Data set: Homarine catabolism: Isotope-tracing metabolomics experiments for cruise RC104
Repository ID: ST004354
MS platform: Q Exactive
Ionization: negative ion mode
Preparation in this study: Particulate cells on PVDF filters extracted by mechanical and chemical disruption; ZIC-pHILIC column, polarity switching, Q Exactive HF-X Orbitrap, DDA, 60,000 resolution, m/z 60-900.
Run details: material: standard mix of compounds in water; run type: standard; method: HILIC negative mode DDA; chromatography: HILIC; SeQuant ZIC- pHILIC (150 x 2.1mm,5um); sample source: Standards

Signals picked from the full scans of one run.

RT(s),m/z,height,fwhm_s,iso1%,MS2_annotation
156,123.011,6.8e6,23,3,
157,79.956,9.3e4,26,-,
158,107.035,1.1e5,6,-,
160,61.017,1.4e5,10,-,
161,61.987,1.1e6,18,-,
161,214.081,1.3e5,12,-,
165,61.115,9.4e4,12,-,
167,116.927,3.0e5,77,-,
173,214.080,1.2e5,17,-,
175,121.040,9.8e4,32,-,
176,61.987,1.1e6,9,-,
176,61.115,9.8e4,13,-,
179,61.000,1.1e5,24,-,
183,61.017,1.4e5,10,-,
185,125.034,1.6e6,28,6,
185,61.987,1.1e6,7,-,
187,106.040,7.5e5,7,-,
187,107.035,1.1e5,7,-,
187,82.040,7.7e4,9,-,
187,132.056,7.1e4,13,-,
191,61.017,1.5e5,10,-,
191,214.080,1.2e5,27,-,
196,214.080,1.4e5,45,-,
202,61.115,8.7e4,8,-,
204,61.987,1.1e6,15,-,
206,61.001,1.2e5,11,-,
207,61.987,1.0e6,9,-,
207,133.038,1.4e5,26,-,
207,61.017,8.1e4,18,-,
210,211.058,1.7e5,31,-,
211,148.062,6.0e6,28,7,
211,149.059,9.9e4,27,-,
213,61.017,1.4e5,5,-,
217,61.987,1.0e6,8,-,
218,106.040,8.5e5,9,-,
218,107.035,1.3e5,9,-,
218,132.056,7.5e4,8,-,
223,61.000,1.4e5,17,-,
225,61.115,1.1e5,6,-,
225,132.056,7.1e4,6,-,
228,108.020,8.7e5,19,7,
228,152.011,1.5e5,20,-,
230,153.018,1.3e7,20,7,
230,109.028,1.3e6,20,6,
237,61.987,1.2e6,12,-,
237,132.056,7.2e4,6,-,
238,61.017,1.7e5,12,-,
241,240.982,1.2e5,18,-,
242,111.019,1.9e6,20,4,
245,108.995,1.1e7,19,2,
245,79.956,2.6e5,16,-,
245,109.995,9.4e4,17,-,
246,61.017,1.2e5,8,-,
247,61.001,1.2e5,9,-,
254,61.987,1.1e6,14,-,
257,61.017,1.7e5,11,-,
262,96.976,1.1e5,157,-,
263,130.050,3.1e6,31,5,
264,214.081,1.3e5,20,-,
265,106.040,6.8e5,9,5,
265,61.017,1.9e5,5,-,
265,74.023,9.1e4,32,-,
267,61.987,1.3e6,6,-,
270,179.996,4.7e5,25,4,
270,61.017,1.6e5,5,-,
271,61.001,1.3e5,9,-,
274,212.055,9.8e4,39,-,
276,61.000,1.6e5,9,-,
277,214.081,1.4e5,11,12,
278,62.996,2.0e6,138,-,
279,126.904,1.4e7,26,-,
279,188.905,4.2e5,24,-,
279,61.017,1.5e5,14,-,
279,316.739,1.5e5,26,-,
280,187.999,1.5e5,36,-,
280,61.115,1.3e5,6,-,
280,318.737,7.7e4,29,-,
281,61.987,2.3e6,28,-,
284,166.017,5.4e6,33,4,
284,394.002,1.5e5,22,15,
284,142.050,7.5e4,71,-,
288,214.080,1.4e5,13,-,
288,96.976,1.1e5,54,-,
289,61.001,1.5e5,30,-,
292,135.049,2.0e5,36,-,
292,61.017,1.6e5,6,-,
292,212.094,1.1e5,28,-,
293,266.089,1.2e5,35,-,
295,134.046,3.8e6,36,-,
297,61.017,1.1e5,14,-,
302,329.085,1.0e5,29,15,
311,61.987,9.4e5,11,-,
311,214.081,1.4e5,23,-,
311,61.001,1.0e5,5,-,
317,61.017,9.1e4,14,-,
319,214.081,1.4e5,10,-,
321,106.040,1.3e6,5,5,
321,81.045,4.2e5,246,-,
321,83.024,3.7e5,5,-,
321,107.035,2.5e5,5,-,
321,109.040,2.4e5,5,-,
321,82.040,2.1e5,5,-,
321,91.029,1.9e5,5,-,
321,132.056,1.2e5,13,-,
321,92.024,9.9e4,5,-,
321,145.051,8.7e4,5,-,
322,98.948,9.1e4,182,-,
328,61.000,9.2e4,12,-,
328,61.017,7.0e4,15,-,
329,214.081,1.2e5,10,-,
332,146.965,8.2e4,54,-,
332,132.056,7.8e4,5,-,
336,172.957,8.0e4,62,-,
337,61.001,9.4e4,9,-,
344,106.040,9.1e5,5,-,
344,107.035,1.5e5,7,-,
344,132.056,7.6e4,11,-,
346,221.154,7.6e4,98,-,
348,214.081,1.2e5,14,-,
349,61.017,1.1e5,8,-,
355,61.017,1.2e5,8,-,
359,61.987,8.4e5,9,-,
361,61.115,8.0e4,8,-,
362,107.035,1.9e5,5,-,
362,121.051,7.3e4,8,-,
365,61.000,1.2e5,26,-,
365,96.976,1.2e5,82,-,
366,136.039,1.8e5,27,8,
366,61.017,7.9e4,9,-,
367,61.001,1.1e5,8,-,
369,61.987,9.0e5,9,-,
371,61.017,8.0e4,4,-,
374,124.050,6.0e5,27,7,C5H6N3O-
375,61.987,9.4e5,6,-,
375,243.062,9.3e5,31,9,
375,214.081,1.3e5,33,-,
376,306.058,4.0e5,39,9,
376,265.044,7.7e4,31,15,
378,111.019,1.9e6,34,4,
378,61.017,9.7e4,5,-,
384,141.000,8.2e4,157,13,
385,61.017,1.7e5,7,-,
385,61.001,1.5e5,18,-,
386,61.987,1.1e6,11,-,
386,214.081,1.5e5,10,-,
388,61.000,1.1e5,13,-,
393,106.040,1.3e6,9,5,
393,107.035,2.8e5,9,-,
393,91.029,1.5e5,9,-,
393,132.056,1.4e5,9,-,
393,145.051,7.8e4,8,-,
393,120.056,7.1e4,9,-,
394,61.115,1.1e5,15,-,
396,61.017,2.0e5,5,-,
401,214.080,1.4e5,14,-,
401,61.017,1.4e5,8,-,
403,61.017,1.2e5,6,-,
406,157.012,1.8e5,24,-,
406,145.051,7.4e4,12,-,
408,136.034,9.5e4,26,-,
412,74.023,1.9e5,23,-,
412,61.115,9.6e4,8,-,
413,135.030,1.8e6,25,-,C5H3N4O-
413,61.987,1.3e6,20,-,
415,116.034,1.9e6,23,4,
415,61.017,1.8e5,6,-,
416,328.045,1.6e6,27,10,
416,107.035,2.7e5,6,-,
416,61.001,1.9e5,10,-,
416,132.056,1.6e5,6,-,
416,141.000,1.1e5,20,-,
416,120.056,9.3e4,8,-,
416,105.045,9.3e4,6,-,
417,106.040,1.4e6,6,5,
417,83.024,3.1e5,11,-,
417,214.081,1.8e5,14,-,
417,91.029,1.4e5,11,-,
417,92.024,1.2e5,26,-,
417,82.040,1.1e5,12,-,
417,82.029,7.9e4,12,-,
417,145.051,7.4e4,6,-,
419,61.987,1.5e6,43,-,
419,61.017,1.5e5,9,-,
420,84.008,7.6e4,26,-,
421,61.017,1.5e5,10,-,
421,209.968,8.4e4,24,-,
422,61.995,2.6e6,58,-,
422,62.996,2.3e6,57,-,
422,214.080,2.0e5,8,-,
422,61.115,1.3e5,18,-,
422,418.103,1.3e5,15,21,
423,96.976,1.2e5,19,-,
423,272.972,7.6e4,15,-,
425,124.990,7.2e6,20,2,
425,61.000,1.9e5,12,-,
428,61.001,1.4e5,9,-,
428,61.115,9.1e4,11,-,
430,214.081,1.8e5,19,-,
431,130.086,1.5e6,18,6,
431,75.007,1.8e5,147,-,
434,106.040,9.7e5,14,-,
435,132.056,1.1e5,9,-,
436,157.015,8.1e4,22,-,
438,61.001,1.3e5,8,-,
449,110.035,3.5e5,18,-,C4H4N3O-
449,61.017,1.1e5,8,-,
451,61.001,1.0e5,28,-,
452,89.023,3.0e5,32,3,
453,292.104,9.8e5,42,12,C11H18NO8-
453,90.970,1.6e5,30,-,
454,142.050,8.0e4,32,-,
456,61.995,1.5e6,5,-,
459,74.993,2.0e5,39,-,
464,61.987,4.9e6,5,-,
464,107.035,3.6e5,6,-,
464,121.051,1.5e5,5,-,
464,146.965,1.4e5,37,-,
464,136.051,7.6e4,9,-,
464,124.990,7.1e4,5,-,
468,214.080,1.2e5,17,-,
468,61.017,1.1e5,5,-,
469,116.071,1.1e5,17,-,
473,78.918,1.2e5,16,-,
473,178.071,8.3e4,18,-,
473,61.017,7.3e4,8,-,
476,80.916,1.6e5,16,-,
480,266.089,2.4e6,22,11,2'-Deoxyguanosine; C10H13N5O4 [M-H]-
480,141.000,7.3e4,52,-,
481,145.051,7.3e4,4,-,
482,121.049,1.1e6,16,4,
482,101.023,1.8e5,22,-,
484,214.081,1.2e5,17,-,
484,172.957,8.7e4,61,-,
488,96.976,1.3e5,70,-,
488,61.001,1.2e5,24,-,
489,95.979,2.0e5,521,-,
491,61.001,1.1e5,12,-,
492,138.022,2.9e6,17,3,
496,61.017,1.3e5,14,-,
499,76.969,2.0e5,584,-,
501,61.987,2.8e6,57,-,
501,156.004,1.5e5,20,9,
501,61.115,8.3e4,27,-,
504,214.081,1.3e5,14,-,
504,61.001,1.2e5,15,-,
505,155.001,4.9e6,18,-,
505,156.997,1.9e5,18,-,
508,94.979,3.6e6,374,-,
510,61.001,9.9e4,6,-,
510,376.092,7.4e4,18,18,
514,61.017,1.4e5,5,-,
515,110.035,1.5e5,20,-,
517,242.078,1.1e6,17,10,
517,61.017,1.0e5,8,-,
518,212.055,9.5e4,15,-,
518,100.039,8.0e4,61,-,
519,283.078,4.8e5,29,10,
519,141.000,7.1e4,10,-,
523,122.024,1.5e5,46,14,
523,182.012,1.4e5,15,-,
527,293.114,1.8e6,17,14,
528,146.052,9.7e4,18,-,
528,128.034,9.4e4,19,-,
529,150.041,8.3e5,17,5,
529,61.001,1.1e5,19,-,
531,256.059,2.3e5,14,11,
531,98.966,9.1e4,35,-,
532,107.035,2.5e5,10,-,
532,132.056,1.4e5,15,-,
532,212.094,9.0e4,20,-,
532,145.051,8.4e4,10,-,
533,132.867,9.2e4,24,-,
537,61.017,1.1e5,13,-,
537,212.054,8.5e4,19,-,
541,61.017,1.2e5,6,-,
545,214.081,1.2e5,16,-,
546,61.001,1.0e5,5,-,
549,62.996,2.1e6,341,-,
549,212.094,1.3e5,14,-,
550,154.017,3.7e6,18,3,
550,61.001,1.7e5,28,-,
550,214.081,1.6e5,7,-,
550,193.997,1.5e5,18,-,
551,141.000,1.1e5,48,-,
552,61.017,2.2e5,4,-,
552,61.001,7.7e4,5,-,
555,61.017,2.2e5,16,-,
558,214.081,1.8e5,16,11,
559,145.051,1.1e5,6,-,
559,105.045,8.9e4,6,-,
560,61.115,1.3e5,17,-,
563,61.987,2.8e6,42,-,
563,172.957,1.0e5,6,-,
569,784.150,2.5e5,19,36,
569,391.571,2.5e5,18,30,
570,282.084,9.0e5,18,11,Guanosine; C10H13N5O5 [M-H]-
570,92.024,7.8e4,41,-,
573,140.965,1.3e5,123,-,
573,61.017,1.3e5,9,-,
575,227.045,2.9e5,19,-,
578,455.097,3.7e5,23,21,flavin mononucleotide; C17H21N4O9P [M-H]-
579,214.081,1.2e5,8,-,
581,61.017,1.2e5,9,-,
583,135.029,3.1e6,14,3,
583,96.976,1.1e5,41,-,
583,120.056,8.8e4,28,-,
588,214.081,1.2e5,13,-,
591,61.987,1.6e6,8,-,
591,61.001,1.2e5,16,-,
593,141.066,1.4e6,14,6,
593,106.040,1.3e6,28,-,
593,107.035,3.3e5,7,-,
593,132.056,1.8e5,29,9,
593,61.017,1.2e5,7,-,
593,181.046,8.4e4,16,16,
593,130.040,7.8e4,13,-,
601,262.093,1.3e5,24,14,
601,214.081,1.3e5,25,-,
601,116.071,1.0e5,12,-,
601,200.041,8.4e4,13,16,
602,160.061,1.8e6,12,6,
602,142.050,2.6e5,12,-,
603,61.987,1.8e6,29,-,
603,61.001,1.2e5,9,-,
605,83.024,3.7e5,21,-,
605,92.024,1.4e5,6,-,
605,61.017,1.3e5,17,-,
605,82.040,1.1e5,9,-,
605,82.029,1.0e5,44,-,
605,61.017,9.6e4,9,-,
605,65.013,8.4e4,6,-,
605,136.051,6.9e4,9,-,
606,239.115,1.1e6,16,11,Anserine; C10H16N4O3 [M-H]-
606,145.051,1.3e5,21,-,
607,163.986,9.7e4,21,-,
609,124.006,4.6e6,18,2,
609,344.040,8.5e5,14,12,
610,61.115,9.7e4,25,-,
612,316.088,9.2e4,13,-,
613,120.056,1.1e5,21,-,
615,253.093,8.5e5,16,9,
617,61.001,1.2e5,7,-,
620,171.932,2.9e5,13,-,
620,140.958,2.0e5,14,-,
620,79.956,1.6e5,14,-,
621,139.960,1.2e6,13,-,
621,138.952,1.8e5,13,-,
622,280.929,1.3e5,13,-,
622,214.081,1.2e5,12,-,
624,96.976,1.0e5,14,-,
627,134.035,7.1e4,13,-,
627,68.013,7.1e4,12,-,
628,106.040,1.4e6,35,-,
628,132.056,2.2e5,13,9,
628,145.051,1.3e5,8,-,
628,123.055,7.2e4,44,-,
629,61.001,1.1e5,9,-,
629,118.040,7.0e4,9,-,
630,107.035,3.6e5,9,-,
630,109.040,3.5e5,22,-,
630,91.029,1.9e5,35,6,
630,61.017,1.3e5,9,-,
630,214.080,1.2e5,10,-,
630,105.045,1.0e5,10,-,
630,131.035,8.1e4,9,-,
630,130.040,8.1e4,9,-,
632,149.027,1.4e5,13,15,
634,61.001,1.0e5,7,-,
635,221.051,8.9e4,14,-,
637,61.987,1.6e6,18,-,
637,181.071,1.4e6,15,5,C6H14O6 [M-H]-
637,214.080,1.3e5,25,-,
638,145.051,1.0e5,11,-,
643,61.001,1.2e5,6,-,
643,61.017,8.7e4,25,-,
646,61.017,1.7e5,10,-,
646,145.051,1.1e5,12,-,
650,195.050,9.5e5,21,5,C6H12O7 [M-H]-
650,214.081,1.2e5,19,10,
650,61.017,7.6e4,13,-,
656,61.001,1.1e5,19,-,
659,61.987,1.6e6,23,-,
660,154.017,2.0e6,18,3,
660,193.997,1.2e5,17,14,
660,141.000,7.1e4,53,-,
660,165.018,6.9e4,70,-,
665,145.051,9.7e4,5,-,
665,65.013,8.3e4,5,-,
668,214.081,1.2e5,7,-,
673,61.987,1.5e6,8,-,
673,61.001,1.2e5,5,-,
674,83.024,2.7e5,14,-,
674,214.081,1.3e5,7,-,
675,145.051,1.0e5,12,-,
675,120.056,7.9e4,13,-,
675,131.035,7.1e4,5,-,
677,118.050,1.1e5,25,-,
677,61.017,9.8e4,11,-,
680,214.081,1.2e5,6,-,
681,98.006,1.4e5,17,-,
